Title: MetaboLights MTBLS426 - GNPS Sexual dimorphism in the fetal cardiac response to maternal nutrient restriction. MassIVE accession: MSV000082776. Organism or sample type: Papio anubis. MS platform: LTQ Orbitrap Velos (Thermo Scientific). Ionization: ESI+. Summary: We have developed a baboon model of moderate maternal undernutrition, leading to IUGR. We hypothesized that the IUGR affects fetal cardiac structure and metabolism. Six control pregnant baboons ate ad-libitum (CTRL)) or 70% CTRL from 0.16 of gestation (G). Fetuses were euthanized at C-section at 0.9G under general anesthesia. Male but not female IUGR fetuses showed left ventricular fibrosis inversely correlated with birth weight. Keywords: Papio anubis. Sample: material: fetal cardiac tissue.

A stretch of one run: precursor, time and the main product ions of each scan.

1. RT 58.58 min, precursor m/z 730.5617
184.0729:0.24 | 337.2731:0.67 | 338.2770:1.00 | 339.2799:0.62 | 341.2792:0.04 | 392.2918:0.09 | 393.2961:0.20 | 394.2952:0.11 | 427.4034:0.04 | 624.0322:0.04

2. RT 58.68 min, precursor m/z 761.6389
184.0389:1.00 | 185.0305:0.23 | 186.0588:0.06 | 743.8319:0.11

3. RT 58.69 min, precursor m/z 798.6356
184.0255:1.00 | 185.0117:0.19 | 185.9879:0.04 | 656.7158:0.10 | 657.6783:0.30

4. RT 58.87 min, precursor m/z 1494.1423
605.6598:0.82 | 606.7136:1.00 | 607.7013:0.45 | 732.7321:0.54 | 746.7212:0.44 | 747.7338:0.70 | 748.7283:0.38 | 760.7298:0.08 | 762.7073:0.60 | 776.7487:0.06

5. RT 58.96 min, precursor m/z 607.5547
247.2774:0.21 | 248.2688:0.22 | 249.2957:0.11 | 265.2968:1.00 | 266.2911:1.00 | 267.2947:0.51 | 268.2759:0.32 | 321.3554:0.16 | 322.3471:0.18 | 532.6708:0.20

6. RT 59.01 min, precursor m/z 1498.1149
605.6920:1.00 | 734.8734:0.48 | 735.7126:0.52 | 736.7635:0.50 | 746.7139:0.80 | 752.7725:0.80 | 762.7084:0.79 | 763.9073:0.77 | 764.8451:0.86 | 919.7767:0.21

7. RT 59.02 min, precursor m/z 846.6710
184.0221:0.31 | 526.4341:0.05 | 661.8026:0.07 | 705.7234:1.00 | 787.6467:0.05 | 788.7443:0.23

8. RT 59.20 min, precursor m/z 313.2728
81.0364:0.21 | 83.0952:0.13 | 95.1006:0.20 | 97.0325:0.11 | 109.0551:0.21 | 123.1010:0.17 | 137.0405:0.15 | 221.2593:0.12 | 239.2125:0.74 | 257.2384:1.00

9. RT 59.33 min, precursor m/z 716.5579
339.3152:0.26 | 364.2802:0.04 | 378.2982:1.00 | 392.3047:0.04 | 698.6365:0.12

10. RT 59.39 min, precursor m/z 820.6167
184.0218:1.00 | 504.4570:0.10 | 505.4451:0.03 | 508.4861:0.04 | 552.4510:0.14 | 677.9011:0.06 | 678.7770:0.05 | 679.7101:0.36 | 760.6874:0.13 | 761.6717:0.11

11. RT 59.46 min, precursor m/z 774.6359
184.0163:1.00 | 184.9960:0.17 | 186.0113:0.04 | 633.6452:0.06 | 650.7028:0.20 | 731.6365:0.23

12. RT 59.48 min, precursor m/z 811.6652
184.0649:1.00 | 185.0521:0.07 | 628.6970:0.09 | 629.7093:0.03 | 751.7480:0.07 | 752.6983:0.60 | 753.7022:0.17 | 793.8481:0.12 | 794.8311:0.10

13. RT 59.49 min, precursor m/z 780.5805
146.9817:0.11 | 184.0732:0.52 | 294.3155:0.09 | 387.2893:0.57 | 388.2928:1.00 | 389.2959:0.64 | 391.3208:0.11 | 392.2926:0.15 | 393.2960:0.21 | 721.5160:0.17

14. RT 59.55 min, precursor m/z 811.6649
184.0642:1.00 | 627.7548:0.14 | 628.7005:0.08 | 751.6810:0.87 | 752.6699:0.47 | 793.8096:0.22

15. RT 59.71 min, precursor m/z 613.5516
269.2665:0.05 | 277.2962:0.07 | 279.2438:0.04 | 287.2408:0.09 | 289.2764:0.09 | 305.2943:0.11 | 307.3159:1.00 | 539.6536:0.06 | 577.6005:0.06 | 595.6430:0.53

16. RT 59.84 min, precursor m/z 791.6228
124.9997:0.04 | 184.0730:1.00 | 185.0766:0.29 | 186.0774:0.19

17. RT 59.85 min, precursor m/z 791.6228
184.0554:1.00 | 185.0462:0.27 | 186.0462:0.13

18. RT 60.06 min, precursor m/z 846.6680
184.0309:0.74 | 504.5460:0.03 | 508.5413:0.04 | 578.4403:0.09 | 660.7942:0.04 | 661.7693:0.54 | 705.7823:0.20 | 786.7731:0.04 | 787.7943:0.12 | 788.7598:1.00

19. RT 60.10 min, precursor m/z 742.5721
184.0173:1.00 | 351.3040:0.07 | 365.3595:0.16 | 378.3145:0.48 | 392.3674:0.18 | 406.3616:0.07 | 502.4323:0.08 | 601.6368:0.17 | 683.6343:0.18 | 724.7269:0.11

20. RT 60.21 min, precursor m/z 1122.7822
600.7689:0.09 | 618.6353:0.64 | 636.7590:0.12 | 780.7798:0.10 | 942.8297:0.14 | 960.8773:0.15 | 1104.8829:1.00

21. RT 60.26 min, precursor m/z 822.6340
183.9629:1.00 | 184.9302:0.13 | 185.9734:0.04 | 553.4307:0.07 | 554.4160:0.04 | 681.6813:0.13 | 762.6936:0.04 | 763.6614:0.09

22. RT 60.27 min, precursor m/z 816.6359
183.9914:0.62 | 184.9948:0.17 | 185.9742:0.05 | 633.6577:0.04 | 675.6332:0.05 | 757.6359:1.00 | 773.7235:0.05

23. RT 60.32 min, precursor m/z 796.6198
184.0249:1.00 | 528.4542:0.10 | 655.7021:0.35

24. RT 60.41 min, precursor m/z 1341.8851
652.1307:0.18 | 956.8459:0.17 | 957.8693:0.30 | 959.0358:0.62 | 1057.6987:0.18 | 1120.7272:0.50 | 1162.0055:0.33 | 1179.8923:0.18 | 1299.0461:0.17 | 1323.9827:1.00

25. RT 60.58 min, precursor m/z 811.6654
184.0585:0.69 | 627.7028:0.18 | 628.7075:0.11 | 751.6970:1.00 | 752.6924:0.56 | 793.7849:0.13

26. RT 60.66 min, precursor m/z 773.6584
184.0138:1.00 | 185.0017:0.12 | 496.4299:0.11 | 633.7749:0.04 | 731.6346:0.06 | 755.7958:0.04 | 756.7483:0.09

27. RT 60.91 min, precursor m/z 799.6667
184.0377:1.00 | 184.9772:0.05 | 657.7730:0.16 | 658.7721:0.61 | 781.8169:0.16

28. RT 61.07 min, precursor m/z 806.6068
184.0241:0.08 | 294.3371:0.04 | 392.3275:1.00 | 415.3718:0.49 | 418.3502:0.07 | 665.6931:0.08 | 747.6175:0.06 | 762.6638:0.06 | 788.7143:0.14

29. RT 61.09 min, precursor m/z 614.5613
264.2971:0.08 | 313.3682:0.27 | 314.3550:0.44 | 315.3737:0.28 | 339.4016:0.17 | 340.3965:0.33 | 341.4096:0.29 | 579.7255:1.00 | 596.9318:0.24 | 597.7312:0.92

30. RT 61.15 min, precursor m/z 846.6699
184.0086:0.52 | 508.4935:0.05 | 578.4775:0.07 | 661.7792:1.00 | 705.6731:0.27 | 723.6378:0.13 | 786.7184:0.06 | 787.7407:0.45 | 788.7557:0.43 | 803.6494:0.23

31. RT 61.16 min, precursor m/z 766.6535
124.9997:0.04 | 184.0731:0.63 | 252.2684:0.13 | 264.2684:1.00 | 282.2790:0.11

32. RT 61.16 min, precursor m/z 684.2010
149.0448:0.35 | 221.0843:0.50 | 225.0428:0.35 | 239.0950:0.19 | 281.0511:0.19 | 285.0097:0.23 | 341.0177:1.00 | 355.0700:0.77 | 359.0286:0.98 | 429.0885:0.46

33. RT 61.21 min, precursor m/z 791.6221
124.9998:0.04 | 184.0732:1.00 | 185.0767:0.29 | 186.0775:0.17

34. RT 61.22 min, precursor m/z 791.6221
184.0117:1.00 | 185.0079:0.26 | 185.9972:0.12 | 649.5986:0.03 | 747.6105:0.04

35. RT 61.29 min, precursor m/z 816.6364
184.0332:1.00 | 185.0329:0.27 | 186.0172:0.09 | 757.6729:0.49

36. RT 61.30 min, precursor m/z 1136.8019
264.2288:0.04 | 614.7298:0.07 | 632.7010:0.79 | 650.8149:0.09 | 794.8516:0.11 | 812.8116:0.04 | 956.9108:0.18 | 974.8146:0.12 | 1118.8807:1.00

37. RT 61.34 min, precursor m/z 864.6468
183.9906:1.00 | 679.7292:0.04 | 680.7516:0.06 | 681.7059:0.03 | 803.7851:0.03 | 804.7451:0.30 | 805.7211:0.19 | 806.8399:0.04

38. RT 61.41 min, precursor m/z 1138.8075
632.8088:0.12 | 633.7573:0.23 | 634.7215:0.29 | 651.6940:0.04 | 796.8231:0.07 | 958.1734:0.04 | 959.0128:0.17 | 975.6693:0.04 | 976.8522:0.13 | 1120.9158:1.00

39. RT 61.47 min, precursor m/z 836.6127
124.9998:0.03 | 146.9818:0.60 | 184.0732:0.79 | 613.6104:0.04 | 631.5645:0.20 | 652.5982:0.15 | 653.5323:0.19 | 653.6083:1.00 | 777.6034:0.22

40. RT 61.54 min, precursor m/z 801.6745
184.0272:1.00 | 185.0065:0.20 | 186.0154:0.07 | 522.4263:0.03 | 782.8407:0.04 | 783.8575:0.16

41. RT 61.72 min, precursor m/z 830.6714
124.9997:0.04 | 184.0730:1.00 | 185.0767:0.10 | 309.2784:0.16 | 311.2940:0.16

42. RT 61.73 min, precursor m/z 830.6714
183.9792:0.93 | 309.2944:0.84 | 311.3139:1.00 | 446.4015:0.34 | 771.6563:0.57 | 772.7600:0.29 | 787.6652:0.36 | 800.8622:0.18 | 812.7893:0.30 | 821.5670:0.19

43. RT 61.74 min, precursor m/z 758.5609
184.0468:1.00 | 365.3561:0.06 | 366.3723:0.08 | 392.4058:0.17 | 393.3729:0.20 | 394.3949:0.09 | 617.7774:0.16 | 739.8376:0.05 | 740.7955:0.05

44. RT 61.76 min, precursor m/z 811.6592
146.9817:0.25 | 184.0731:1.00 | 605.5491:0.05 | 626.5835:0.09 | 627.5905:0.56 | 628.5414:0.08 | 628.5974:0.14 | 750.5735:0.05 | 751.5848:0.64 | 752.5961:0.17

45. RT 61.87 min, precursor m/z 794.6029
124.9997:0.03 | 146.9817:0.17 | 184.0730:1.00 | 307.2993:0.05 | 589.5549:0.03 | 735.5296:0.12

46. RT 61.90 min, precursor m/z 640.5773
338.2946:0.29 | 339.2736:0.18 | 341.3073:0.28 | 342.3328:0.49 | 343.3474:0.35 | 381.3253:0.25 | 395.3572:0.17 | 535.5542:0.37 | 605.6583:1.00 | 623.6456:0.42

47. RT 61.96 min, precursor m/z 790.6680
124.9997:0.04 | 184.0731:1.00 | 185.0767:0.24 | 186.0775:0.11

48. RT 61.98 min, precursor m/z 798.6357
184.0093:1.00 | 184.9491:0.06 | 656.7227:0.03 | 657.7090:0.15 | 738.6959:0.11 | 739.6613:0.07 | 769.3688:0.08

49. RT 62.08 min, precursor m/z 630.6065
262.2542:0.32 | 263.2573:0.35 | 264.2538:0.28 | 265.2540:0.22 | 266.2645:0.06 | 280.2509:0.04 | 599.7388:0.13 | 600.7255:0.11 | 611.7449:0.85 | 612.7121:1.00

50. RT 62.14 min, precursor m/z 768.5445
184.0350:0.11 | 627.6931:1.00 | 708.8406:0.03 | 709.6765:0.43

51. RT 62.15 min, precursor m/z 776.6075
146.9817:0.04 | 184.0731:1.00 | 185.0767:0.15 | 186.0775:0.11 | 652.5999:0.41

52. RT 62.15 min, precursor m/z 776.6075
184.0212:0.40 | 185.0058:0.09 | 186.0114:0.07 | 385.3226:0.03 | 392.3468:0.09 | 634.6992:0.04 | 635.6923:0.13 | 652.7411:1.00

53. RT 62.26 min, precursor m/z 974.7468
583.7816:0.07 | 632.8329:0.81 | 650.8752:0.09 | 772.8568:0.06 | 773.8500:0.18 | 790.8086:0.04 | 791.8197:0.06 | 794.9521:0.05 | 956.9318:1.00 | 957.8080:0.07

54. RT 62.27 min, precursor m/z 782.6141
184.0060:0.21 | 390.4016:0.05 | 391.3949:0.41 | 392.3239:1.00 | 393.3188:0.06 | 601.6884:0.08 | 641.6821:0.24 | 722.6444:0.06 | 723.6223:0.19 | 764.6974:0.14

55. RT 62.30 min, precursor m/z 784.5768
184.0522:1.00 | 391.4139:0.10 | 392.3743:0.39 | 393.3814:0.35 | 394.3429:0.09 | 601.6586:0.07 | 642.7181:0.06 | 643.7337:0.14 | 724.6693:0.22 | 725.6691:0.32

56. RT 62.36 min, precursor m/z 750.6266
146.9818:0.06 | 184.0732:1.00 | 185.0768:0.24 | 186.0775:0.10 | 626.5841:0.34

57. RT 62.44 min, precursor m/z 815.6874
184.0302:1.00 | 185.0102:0.27 | 186.0302:0.08 | 797.8105:0.26

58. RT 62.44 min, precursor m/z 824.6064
124.9998:0.03 | 184.0732:1.00 | 185.0769:0.05 | 397.3674:0.16 | 683.5979:0.19

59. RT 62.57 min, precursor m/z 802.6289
184.0120:1.00 | 185.0183:0.04 | 659.7353:0.03 | 660.7834:0.16 | 661.7493:0.49 | 759.6790:0.09 | 784.8560:0.03

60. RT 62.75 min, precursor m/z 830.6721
120.9659:0.09 | 146.9818:0.04 | 164.0083:0.14 | 184.0730:1.00 | 185.0769:0.08 | 307.2992:0.06 | 519.2828:0.05 | 647.4980:0.05 | 689.5842:0.09 | 787.5598:0.13

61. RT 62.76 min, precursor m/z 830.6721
184.1037:0.18 | 414.3732:0.10 | 492.5881:0.07 | 647.6050:0.08 | 689.7244:0.22 | 707.7829:0.10 | 771.6126:0.34 | 772.8651:0.06 | 787.6844:1.00 | 821.5828:0.07

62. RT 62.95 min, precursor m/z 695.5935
309.2354:0.54 | 310.2499:0.19 | 311.3578:0.96 | 312.3470:0.41 | 411.4988:1.00 | 419.2677:0.37 | 571.6796:0.50 | 597.7430:0.21 | 677.7787:0.45 | 678.7606:0.28

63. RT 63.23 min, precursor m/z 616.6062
250.2529:0.13 | 262.2528:1.00 | 280.2635:0.20

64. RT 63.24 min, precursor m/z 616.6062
250.2711:0.03 | 262.2741:0.96 | 280.2776:0.09 | 354.4263:0.07 | 581.6868:0.05 | 586.6862:0.16 | 598.6826:1.00

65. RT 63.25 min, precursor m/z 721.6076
184.0226:1.00 | 185.0185:0.09 | 579.6562:0.09 | 580.6627:0.08 | 597.6236:0.12 | 661.6437:0.04 | 703.7132:0.08

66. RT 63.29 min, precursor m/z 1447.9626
597.6332:1.00 | 599.6796:0.82 | 939.7676:0.12 | 1013.9430:0.28 | 1015.8501:0.13 | 1166.1519:0.12 | 1167.8911:0.12 | 1350.0591:0.20 | 1429.6348:0.37 | 1430.3594:0.27

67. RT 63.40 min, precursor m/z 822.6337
183.9646:1.00 | 508.4634:0.03 | 526.4827:0.03 | 554.4385:0.11 | 681.7559:0.05 | 762.6907:0.18 | 763.6934:0.23

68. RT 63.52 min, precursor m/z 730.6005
287.2181:0.08 | 313.2659:0.14 | 339.3335:0.23 | 383.3813:0.28 | 392.3505:1.00 | 409.4178:0.50 | 457.4088:0.24 | 625.6425:0.31 | 712.7076:0.15 | 713.6946:0.62

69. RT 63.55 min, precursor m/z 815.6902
184.0225:1.00 | 184.9991:0.17 | 186.0206:0.06 | 797.8281:0.21

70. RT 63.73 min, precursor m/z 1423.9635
573.6483:1.00 | 599.6279:0.99 | 825.1917:0.08 | 876.7035:0.11 | 880.0447:0.07 | 989.8179:0.12 | 1143.9611:0.07 | 1326.2179:0.13 | 1405.1821:0.06 | 1406.0599:0.25

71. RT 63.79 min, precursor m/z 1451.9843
599.6550:0.77 | 600.6490:1.00 | 601.7642:0.36 | 956.2028:0.12 | 1018.0508:0.16 | 1171.9155:0.26 | 1189.9375:0.18 | 1354.2717:0.18 | 1433.6191:0.18 | 1434.3984:0.16

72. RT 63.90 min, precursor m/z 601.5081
163.1739:0.19 | 175.1736:0.20 | 245.2863:0.22 | 246.2767:0.20 | 263.3159:0.93 | 264.2967:0.83 | 319.3682:0.85 | 320.3541:1.00 | 321.3242:0.16 | 526.6282:0.27

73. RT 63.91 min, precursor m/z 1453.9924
575.3926:0.31 | 599.7924:0.69 | 600.6653:0.98 | 601.5713:0.75 | 602.6262:0.61 | 1136.9648:0.32 | 1173.1340:0.49 | 1356.2443:0.65 | 1435.2058:0.31 | 1436.1772:1.00

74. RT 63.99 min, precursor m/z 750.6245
184.0730:1.00 | 185.0768:0.26 | 186.0775:0.10

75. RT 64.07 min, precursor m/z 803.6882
184.0284:1.00 | 184.9971:0.17 | 186.0045:0.03 | 548.6099:0.03 | 784.8740:0.12 | 785.8524:0.10

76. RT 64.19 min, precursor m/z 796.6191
183.9962:1.00 | 184.9665:0.06 | 528.4233:0.05 | 612.7170:0.04 | 655.7449:0.11 | 736.6775:0.18 | 737.6580:0.16

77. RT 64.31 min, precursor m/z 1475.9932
599.6240:0.14 | 600.5948:0.35 | 601.6021:0.38 | 602.6129:0.23 | 603.6250:0.07 | 873.5653:0.13 | 874.5874:0.53 | 875.5836:1.00 | 876.6111:0.87 | 877.5698:0.37

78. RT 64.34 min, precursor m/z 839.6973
184.0215:1.00 | 185.0069:0.04 | 654.7293:0.08 | 656.7774:0.04 | 698.8124:0.07 | 779.7030:0.03 | 780.7131:0.19 | 792.6993:0.03 | 821.8982:0.25

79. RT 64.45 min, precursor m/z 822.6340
184.0632:1.00 | 554.4908:0.13 | 763.7480:0.15

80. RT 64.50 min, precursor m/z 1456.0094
581.0745:0.59 | 599.6535:0.69 | 601.4912:0.44 | 758.8121:0.58 | 814.0173:0.30 | 851.5665:0.43 | 857.6583:0.52 | 1424.3135:0.40 | 1437.5804:0.90 | 1438.2401:1.00

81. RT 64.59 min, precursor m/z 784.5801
184.0119:1.00 | 184.9509:0.05 | 392.3683:0.22 | 393.4260:0.08 | 437.4755:0.07 | 438.4958:0.10 | 448.4645:0.08 | 724.7313:0.16 | 725.7288:0.12 | 766.8047:0.06

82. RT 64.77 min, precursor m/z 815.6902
184.0610:1.00 | 185.0775:0.16 | 186.0405:0.05 | 797.8421:0.23

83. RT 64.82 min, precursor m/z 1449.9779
574.6671:0.32 | 575.6360:0.31 | 599.6930:1.00 | 847.6759:0.35 | 848.6650:0.69 | 849.5900:0.51 | 850.7001:0.45 | 874.6873:0.60 | 875.6653:0.59 | 876.6653:0.69

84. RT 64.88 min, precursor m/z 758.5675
184.0463:1.00 | 287.2552:0.05 | 313.3184:0.09 | 411.4141:0.22 | 437.4543:0.36 | 485.4569:0.22 | 597.6064:0.06 | 625.6696:0.25 | 653.7014:0.06 | 741.7754:0.64

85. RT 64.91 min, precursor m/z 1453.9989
599.6747:0.41 | 600.5736:0.72 | 601.6082:1.00 | 602.7098:0.70 | 603.7540:0.61 | 870.9746:0.08 | 884.0906:0.06 | 1099.8022:0.08 | 1172.7949:0.06 | 1436.0967:0.23

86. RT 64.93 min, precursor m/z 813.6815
184.0045:1.00 | 184.9878:0.09 | 795.7795:0.11 | 796.7685:0.13

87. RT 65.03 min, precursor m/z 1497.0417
600.6697:0.18 | 877.5234:0.46 | 878.7411:0.45 | 879.6349:0.62 | 880.6534:0.70 | 895.6134:0.67 | 896.5492:0.93 | 897.6941:0.84 | 898.6741:1.00 | 1479.0353:0.20

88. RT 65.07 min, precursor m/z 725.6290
361.3201:0.23 | 362.3193:0.27 | 364.2894:1.00 | 365.2748:0.72 | 383.3996:0.12 | 409.4461:0.16 | 577.6959:0.17 | 601.7626:0.13 | 666.6331:0.10 | 707.6077:0.30

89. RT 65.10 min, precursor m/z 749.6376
184.0731:1.00 | 185.0768:0.24 | 186.0774:0.11

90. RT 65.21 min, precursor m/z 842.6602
184.0134:1.00 | 184.9514:0.04 | 585.5533:0.17 | 586.5868:0.08 | 587.6619:0.04 | 823.8653:0.07 | 824.8342:0.14

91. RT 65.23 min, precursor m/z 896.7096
197.0239:0.30 | 613.6405:0.74 | 614.7853:0.62 | 615.6653:0.77 | 616.6570:0.65 | 623.6764:0.49 | 711.8480:0.55 | 861.8649:1.00 | 878.9981:0.70 | 879.9761:0.94

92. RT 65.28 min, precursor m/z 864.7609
564.6032:0.22 | 565.6078:0.27 | 566.6215:0.25 | 576.6620:0.61 | 577.6587:0.78 | 590.6254:0.80 | 591.6070:1.00 | 592.6470:0.24 | 593.6276:0.31 | 805.7426:0.81

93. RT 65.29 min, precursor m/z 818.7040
124.9998:0.07 | 184.0732:1.00 | 185.0768:0.21 | 186.0775:0.11

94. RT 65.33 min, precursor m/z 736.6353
435.4909:0.15 | 436.4711:0.37 | 437.4438:0.47 | 438.4458:0.42 | 439.4477:0.32 | 601.6729:0.08 | 602.6992:0.40 | 603.6567:1.00 | 701.7385:0.11 | 719.7369:0.68

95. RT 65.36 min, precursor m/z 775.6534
184.0219:1.00 | 185.0418:0.19 | 186.0423:0.07 | 385.3098:0.28 | 390.3685:0.08 | 392.3434:0.88 | 635.8058:0.14 | 652.7413:0.27 | 758.7669:0.20 | 759.7800:0.05

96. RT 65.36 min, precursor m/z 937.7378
104.1067:0.24 | 456.3159:0.12 | 580.3076:0.16 | 639.3837:1.00 | 676.5362:0.21 | 800.5296:0.32 | 818.5397:0.38 | 859.6017:0.17 | 860.5502:0.16 | 877.6147:0.22

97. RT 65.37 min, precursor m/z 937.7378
592.6178:0.06 | 637.6574:0.04 | 638.5477:0.04 | 639.4935:1.00 | 818.7109:0.05 | 877.7587:0.99 | 878.6992:0.16 | 895.7651:0.09 | 919.7590:0.32 | 920.9044:0.07

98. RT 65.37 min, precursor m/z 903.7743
109.1008:0.03 | 124.9995:0.04 | 184.0730:1.00 | 185.0769:0.07 | 311.2370:0.04 | 575.5120:0.05

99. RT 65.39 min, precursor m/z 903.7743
575.6685:0.23 | 604.6406:0.18 | 621.6625:0.23 | 647.7247:0.31 | 772.7263:1.00 | 786.8091:0.23 | 869.0565:0.19 | 885.0300:0.17 | 885.9265:0.51 | 886.8546:0.28

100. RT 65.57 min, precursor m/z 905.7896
575.6210:0.54 | 576.7509:0.50 | 623.6959:0.75 | 649.7649:0.52 | 651.7688:0.37 | 774.8637:0.68 | 788.8207:0.63 | 870.9623:0.39 | 887.9100:1.00 | 888.8108:0.48

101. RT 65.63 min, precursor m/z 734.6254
184.0543:0.52 | 411.4643:0.47 | 435.4910:0.19 | 437.4982:0.26 | 439.4966:0.50 | 461.4988:0.90 | 573.6516:0.27 | 601.6681:1.00 | 699.7750:0.22 | 717.7150:0.89

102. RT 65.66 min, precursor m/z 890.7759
575.6742:0.52 | 576.6562:1.00 | 577.7511:0.99 | 591.6584:0.47 | 592.7179:0.43 | 593.6609:0.49 | 616.7368:0.68 | 617.6716:1.00 | 618.6915:0.53 | 619.6829:0.63

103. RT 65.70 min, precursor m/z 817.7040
184.0115:1.00 | 184.9945:0.29 | 186.0057:0.10 | 799.8330:0.28

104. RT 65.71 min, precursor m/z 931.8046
575.6582:0.45 | 577.7118:0.52 | 578.7521:0.56 | 601.7540:0.70 | 675.5963:0.45 | 800.8026:0.60 | 896.9775:0.88 | 913.1841:0.70 | 914.0535:1.00 | 915.0446:0.56

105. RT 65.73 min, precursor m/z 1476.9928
601.6292:0.48 | 602.6193:0.41 | 857.5790:0.04 | 858.5800:0.04 | 874.7858:0.06 | 875.6715:0.99 | 876.6176:1.00 | 877.6565:0.03

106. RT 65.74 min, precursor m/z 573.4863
237.2126:0.21 | 245.2133:0.14 | 263.2557:0.33 | 311.3198:0.23 | 319.3344:0.34 | 337.3204:0.16 | 481.5299:0.25 | 499.5524:0.65 | 517.5637:1.00 | 555.5551:0.28

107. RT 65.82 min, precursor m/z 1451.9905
599.6901:0.39 | 601.6798:0.49 | 602.6283:0.44 | 849.6947:0.39 | 850.5780:1.00 | 851.6442:0.60 | 852.6162:0.45 | 875.6486:0.66 | 876.7186:0.86 | 877.7034:0.54

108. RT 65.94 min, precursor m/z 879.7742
339.3470:0.13 | 575.6809:0.23 | 597.6650:0.30 | 623.7698:0.36 | 625.7080:0.26 | 738.8092:0.23 | 748.8418:0.14 | 820.7266:0.16 | 847.8379:0.49 | 861.9595:1.00

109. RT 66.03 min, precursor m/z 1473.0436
599.7102:0.52 | 600.7581:0.32 | 855.6270:0.08 | 873.6416:0.95 | 874.6581:1.00

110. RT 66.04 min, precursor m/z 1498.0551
599.7041:0.16 | 601.7693:0.21 | 625.6778:0.07 | 799.9137:0.09 | 873.5876:0.21 | 875.7494:0.10 | 879.6923:0.50 | 897.6382:1.00 | 899.7347:0.24 | 1217.9683:0.08

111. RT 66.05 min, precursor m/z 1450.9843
575.6935:0.32 | 599.7219:0.47 | 600.7825:0.28 | 849.5714:1.00 | 850.6709:0.51 | 851.7888:0.36 | 873.6318:0.34 | 874.7581:0.31 | 875.7208:0.81 | 876.6484:0.61

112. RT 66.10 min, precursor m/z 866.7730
183.9406:0.44 | 550.5724:0.64 | 551.5633:0.77 | 585.5580:0.79 | 592.5908:0.62 | 593.5849:0.81 | 594.5716:0.46 | 595.6285:0.41 | 613.6608:1.00 | 621.5984:0.45

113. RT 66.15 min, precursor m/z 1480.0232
601.7103:0.19 | 602.7338:0.50 | 603.6370:0.54 | 604.7152:0.28 | 605.6569:0.17 | 875.7025:0.27 | 876.7445:0.51 | 877.6366:0.98 | 878.7820:1.00 | 879.8090:0.36

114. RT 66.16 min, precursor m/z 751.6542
91.0537:0.04 | 95.0854:0.07 | 105.0699:0.04 | 119.0856:0.04 | 121.1009:0.05 | 146.9818:0.06 | 151.1117:0.04 | 184.0730:1.00 | 185.0768:0.35 | 186.0776:0.23

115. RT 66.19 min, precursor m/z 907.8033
577.7013:0.33 | 616.4946:0.36 | 625.0186:0.34 | 625.7102:0.93 | 650.8010:0.36 | 651.7476:0.36 | 790.8270:0.45 | 856.8236:0.35 | 872.9058:0.39 | 889.8340:1.00

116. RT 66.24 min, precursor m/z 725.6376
361.3335:0.24 | 362.3907:0.40 | 364.3093:1.00 | 365.3103:0.96 | 584.6143:0.04 | 601.8054:0.06 | 627.7561:0.05 | 666.5917:0.19 | 707.7125:0.23 | 708.7469:0.04

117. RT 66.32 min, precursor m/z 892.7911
576.6093:0.69 | 577.6141:0.73 | 591.6251:0.32 | 592.6143:0.96 | 593.5785:1.00 | 604.6715:0.39 | 605.6303:0.41 | 619.6129:0.27 | 620.6400:0.58 | 621.6287:0.74

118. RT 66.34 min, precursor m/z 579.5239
135.0562:0.14 | 239.2590:0.51 | 240.2699:0.39 | 247.2707:0.23 | 248.2708:0.24 | 265.3033:0.98 | 266.2781:1.00 | 314.3290:0.12 | 321.3333:0.12 | 322.3447:0.17
